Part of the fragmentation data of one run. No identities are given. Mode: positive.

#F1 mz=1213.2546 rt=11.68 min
226.9535	19
294.9315	10
362.9161	19
430.9096	33
849.0175	11
864.1021	9
1076.2825	15
1211.2489	100

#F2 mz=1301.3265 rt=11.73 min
299.0631	3
355.0674	5
356.0681	5
357.0656	4
371.1024	5
373.0928	3
431.0846	3
445.1169	3
447.1196	2
1299.1008	3
1299.3264	66
1301.3254	100

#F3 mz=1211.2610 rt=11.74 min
221.0914	14
226.9441	20
239.0798	15
431.8668	14
1211.2563	100

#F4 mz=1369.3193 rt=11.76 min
285.0379	12
359.0533	30
360.0583	12
361.0521	6
433.0734	11
434.0665	4
467.1016	27
468.1035	7
469.0986	10
541.1213	100
542.1185	64
543.1211	35
544.1249	17
615.1435	35
616.1296	12
617.1410	11
618.1342	6
689.1383	5
729.1498	11
730.1456	5
731.1555	6
803.1652	26
804.1619	16
805.1698	18
806.1552	6
878.1818	6
1299.3293	21
1300.3290	39
1301.3341	38
1302.3269	29
1303.3276	17
1304.3242	8
1321.3170	4
1322.3160	5
1323.3102	8
1366.2362	4

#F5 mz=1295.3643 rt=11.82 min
167.0580	8
223.0659	13
224.0699	9
225.0397	12
239.0928	24
285.0386	6
295.0756	7
295.1009	9
297.0856	10
299.0605	41
300.0678	10
301.0615	13
355.0682	100
356.0694	31
357.0439	7
357.0718	23
359.0281	26
360.0305	8
371.0997	88
372.0968	30
373.0860	24
374.0942	6
429.0779	44
430.0875	30
431.0838	13
432.0795	6
445.1193	34
446.0844	8
446.1239	12
447.1061	9
503.1108	13
504.1039	10
541.1133	14
542.1168	7
543.1235	8
1227.3187	7

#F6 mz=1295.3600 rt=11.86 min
167.0549	10
223.0635	9
239.0965	28
297.0831	12
299.0616	33
300.0557	10
301.0631	7
355.0683	100
356.0630	26
357.0689	26
358.0724	7
359.0263	30
360.0286	12
371.0978	64
372.0997	29
373.0824	27
374.0832	7
415.0260	8
416.0370	7
429.0550	16
429.0921	36
430.0909	18
431.1003	12
445.1219	53
446.1251	9
447.0719	7
447.1199	13
448.1295	9
467.1059	9
503.1029	13
519.1416	7
541.1174	17
542.1232	16
615.1259	8
729.1480	7
1291.2823	7

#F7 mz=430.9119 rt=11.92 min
158.9642	100
159.9717	7
160.9694	5
226.9500	30
429.3141	17

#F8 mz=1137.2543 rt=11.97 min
151.0467	4
224.0583	4
225.0667	4
226.8656	4
226.9258	5
226.9507	15
294.9433	5
296.9859	4
299.0608	5
302.0671	4
355.0254	4
355.0730	10
356.0725	6
356.8956	4
357.0569	7
359.0232	5
362.0191	5
371.0961	7
372.1019	4
373.0893	6
374.0956	5
376.0740	4
377.0878	4
430.9067	7
431.0659	8
432.0764	6
446.1165	4
634.8750	5
1135.1082	15
1135.2563	89
1135.5612	4
1137.2566	100

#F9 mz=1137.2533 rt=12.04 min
158.9615	5
223.0637	4
226.9504	12
294.9596	3
300.0686	5
302.0648	4
355.0719	7
357.0600	4
358.9891	3
359.0296	9
362.9036	3
371.0916	4
373.0965	5
375.0759	5
431.0869	6
432.0731	3
498.8888	5
529.8818	3
684.6307	3
795.5543	3
1107.8977	3
1134.8599	4
1135.0483	4
1135.1166	11
1135.2539	97
1137.2578	100

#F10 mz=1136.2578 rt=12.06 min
158.9669	4
226.9212	4
226.9510	13
294.9276	3
299.0328	4
299.0649	4
301.0388	4
355.0668	14
356.0678	8
357.0574	6
360.9690	3
362.0349	4
362.9095	10
364.9280	4
371.0857	5
372.0913	8
373.0963	7
430.0810	5
431.0655	5
528.8787	4
770.8517	5
796.4633	4
814.5322	4
1134.2339	5
1136.2531	100

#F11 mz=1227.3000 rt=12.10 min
226.9180	3
226.9536	7
355.0486	2
357.0627	4
362.9980	2
372.1001	3
430.9116	6
446.1238	2
447.9030	2
1224.3304	2
1225.0813	7
1225.3000	72
1227.2982	100

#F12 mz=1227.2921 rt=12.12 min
226.9494	6
430.9078	4
1224.2734	2
1225.0610	3
1225.3055	68
1227.2992	100

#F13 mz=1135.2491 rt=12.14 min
158.9457	8
158.9724	10
200.9530	10
226.8858	9
226.9509	38
270.9778	6
294.8992	7
294.9358	7
336.9311	7
355.0549	13
356.0712	12
363.9237	7
371.0872	7
396.9174	6
431.9102	7
442.0324	8
498.8983	9
524.8223	6
560.2249	7
610.6859	6
625.8715	7
746.5082	6
772.4284	6
788.5060	7
792.4915	6
793.4514	8
810.4924	6
812.4993	6
814.5118	7
868.5269	6
1135.2559	100

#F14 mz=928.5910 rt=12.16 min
113.0736	3
120.9676	5
164.0123	8
206.0176	22
216.9168	3
226.9519	12
228.0851	7
290.0369	36
291.0407	5
294.9462	3
308.0509	18
309.0574	3
319.0664	5
325.9758	4
326.0590	100
327.0545	8
328.0658	4
341.3036	13
603.5301	6
625.5143	10
626.5139	5
627.5348	17
628.5406	7
629.5515	5
723.4620	5
723.5002	5
724.4947	4
767.5341	3
892.5668	5
928.5911	14

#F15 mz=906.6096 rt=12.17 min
152.0730	5
158.9689	6
188.0574	3
188.0930	10
206.1044	5
220.0351	11
226.9526	46
263.2358	4
268.0484	5
279.0814	4
286.0648	6
286.9920	4
290.0294	4
294.9357	6
297.0801	6
304.0796	5
319.0635	6
326.0552	9
337.2780	3
362.9260	17
430.8730	4
430.9141	9
498.8870	4
601.4713	3
601.5368	4
603.4314	10
603.5348	100
604.5389	46
605.5352	8
746.5243	3
822.5257	4
837.1314	8
837.2040	12
838.1804	11
839.2051	11
840.1865	9

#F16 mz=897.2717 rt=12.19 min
121.0997	6
158.9673	19
199.1115	10
200.9544	10
216.9234	19
226.9519	77
249.0680	5
270.9883	6
271.0419	6
272.0227	5
279.0602	7
283.0283	6
284.9099	5
295.0684	12
297.0210	7
297.0879	100
298.1008	15
319.0641	12
326.0716	10
336.9259	8
339.2822	8
352.8917	17
404.9285	10
420.8891	22
430.8911	7
430.9235	16
488.8770	10
490.8654	5
556.8784	5
557.8837	5
560.2454	22
560.2737	19
561.2531	5
624.8668	8
696.2297	12
758.4536	5

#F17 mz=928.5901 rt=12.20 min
110.0735	4
120.9659	4
158.9649	9
164.0080	7
188.0892	4
200.9510	5
206.0196	27
216.9254	3
226.9500	19
228.0860	9
290.0415	42
291.0503	4
308.0471	13
319.0482	7
319.0666	7
326.0598	100
327.0596	8
328.0612	3
341.3084	10
342.3051	4
352.8828	3
430.9200	3
560.2520	5
603.5366	8
604.5392	4
625.5221	10
627.5371	28
628.5406	7
629.5560	6
723.5050	6
724.4854	5
766.5377	5
792.4914	6
892.5948	4
893.6197	3
928.5957	17

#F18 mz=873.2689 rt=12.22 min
136.0954	6
158.9653	38
167.9794	8
200.9532	68
216.8845	7
216.9233	17
226.9105	10
226.9503	100
264.0627	7
270.9700	6
326.8905	16
328.8901	7
336.9278	24
352.8950	10
362.9159	32
378.9076	6
394.8863	28
396.8877	10
404.9167	7
412.8591	7
422.8644	7
430.9040	11
462.8801	17
464.8694	7
472.8976	7
478.8671	6
530.8573	14
560.2674	13
598.8586	7
602.3093	9
629.5157	6
770.8410	6
784.4839	6
808.4614	9
810.4360	12
810.5042	17

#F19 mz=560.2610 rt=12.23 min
135.0095	2
158.9318	2
158.9660	26
159.9536	3
174.9578	3
176.9819	2
200.9493	3
216.9245	26
217.9265	2
218.9213	15
221.9192	5
226.9087	3
226.9525	40
228.9539	4
352.9060	6
362.9255	3
417.7701	2
446.1907	2
560.2617	100

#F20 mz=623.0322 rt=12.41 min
191.9612	6
267.9456	4
269.9378	6
272.9371	5
285.9354	4
287.9528	6
289.9364	9
290.0016	6
290.9239	8
291.9420	9
292.9289	7
309.9470	6
311.9371	7
331.9487	9
332.9393	5
336.9484	7
351.9214	5
351.9637	16
353.9559	11
393.9673	29
411.9826	7
413.9217	4
413.9681	17
414.9654	7
415.9666	29
455.9785	22
457.9731	8
475.9920	31
477.9867	44
478.9829	6
495.9994	4
540.0054	100
541.0039	15
558.0221	42
559.0319	4
623.0316	85

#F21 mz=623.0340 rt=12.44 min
204.9753	5
246.9261	5
248.9810	5
269.9419	5
288.9258	6
289.9421	8
290.9272	6
291.9431	4
311.9407	6
329.9653	5
331.9570	11
333.9533	8
351.9344	5
351.9626	10
353.9534	5
354.9355	5
371.9899	4
393.9704	19
395.9650	5
413.9790	20
415.9705	14
455.9318	5
455.9906	24
457.9837	13
475.9026	6
475.9905	26
477.9839	49
479.0016	5
494.0088	6
539.9294	12
540.0076	100
541.0065	17
557.9557	8
558.0137	29
559.0331	5
623.0314	97

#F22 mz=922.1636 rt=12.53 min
226.9360	4
301.0521	5
301.1414	100
302.1375	12
304.1615	4
364.8720	4
644.0089	7
707.0898	4

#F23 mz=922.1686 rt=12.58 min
301.0545	3
301.1005	19
301.1408	100
302.1075	4
302.1469	13
303.1214	4

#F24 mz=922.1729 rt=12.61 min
301.0688	13
301.1385	100
301.2138	3
302.1415	15
303.1366	6
643.9579	3
644.0057	6
780.6057	3
894.3231	5

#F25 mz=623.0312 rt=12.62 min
125.9934	7
204.9750	4
248.9775	4
269.9346	5
287.9515	4
289.9435	9
290.9265	6
291.9399	7
309.9498	4
329.9551	5
331.9524	13
333.9467	6
349.9665	5
351.9592	11
352.9489	4
353.9564	6
371.9691	4
373.9641	6
391.9766	6
393.9705	30
395.9626	4
411.9854	4
413.9792	21
415.9730	16
416.9587	4
455.9887	20
457.9834	6
475.9925	23
477.9883	45
478.9801	5
540.0056	100
541.0117	9
558.0129	41
559.0087	4
602.0261	4
623.0316	94

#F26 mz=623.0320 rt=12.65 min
125.9906	4
204.9712	4
269.9280	5
274.9334	4
287.9476	5
289.9337	6
290.9280	4
291.9333	4
292.9309	3
311.9453	3
331.9510	12
332.9343	3
333.9488	6
351.9605	9
352.9407	3
353.9606	3
354.9413	3
373.9638	4
393.9700	25
395.9643	5
413.9792	14
415.9658	14
455.9868	23
456.9938	3
457.9820	8
475.9898	26
477.9873	45
478.9912	10
540.0045	100
541.0049	16
558.0141	34
559.0275	5
623.0325	95

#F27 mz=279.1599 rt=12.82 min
121.0318	12
149.0250	100
150.0240	13
167.0294	6
191.0824	5

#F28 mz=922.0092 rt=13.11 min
301.1398	100
302.1281	11
302.1466	11
644.0170	11
645.0187	4
922.0095	38

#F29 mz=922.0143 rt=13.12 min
301.0533	4
301.1409	100
302.1418	24
303.1501	3
342.1639	3
644.0001	8
922.0117	44

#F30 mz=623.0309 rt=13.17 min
125.9915	3
204.9736	4
248.9809	4
269.9377	4
287.9478	5
289.9438	8
290.9309	4
291.9396	5
292.9217	3
309.9485	3
311.9475	3
331.9545	11
333.9496	3
349.9671	4
351.9593	8
352.9431	3
353.9537	6
373.9671	5
393.9695	22
395.9680	7
411.9729	3
413.9780	15
415.9745	11
455.9865	20
457.9785	5
475.9922	25
477.9900	43
478.9846	4
493.9966	3
540.0063	100
541.0111	14
558.0184	35
559.0159	4
623.0313	93

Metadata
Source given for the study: animalia
Instrument: maXis
Preparation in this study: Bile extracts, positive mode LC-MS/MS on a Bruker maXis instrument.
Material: bile
Method: positive mode LC-MS/MS, maXis
Project: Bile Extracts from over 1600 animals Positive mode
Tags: Bile Acids, Animals, Bile Salts
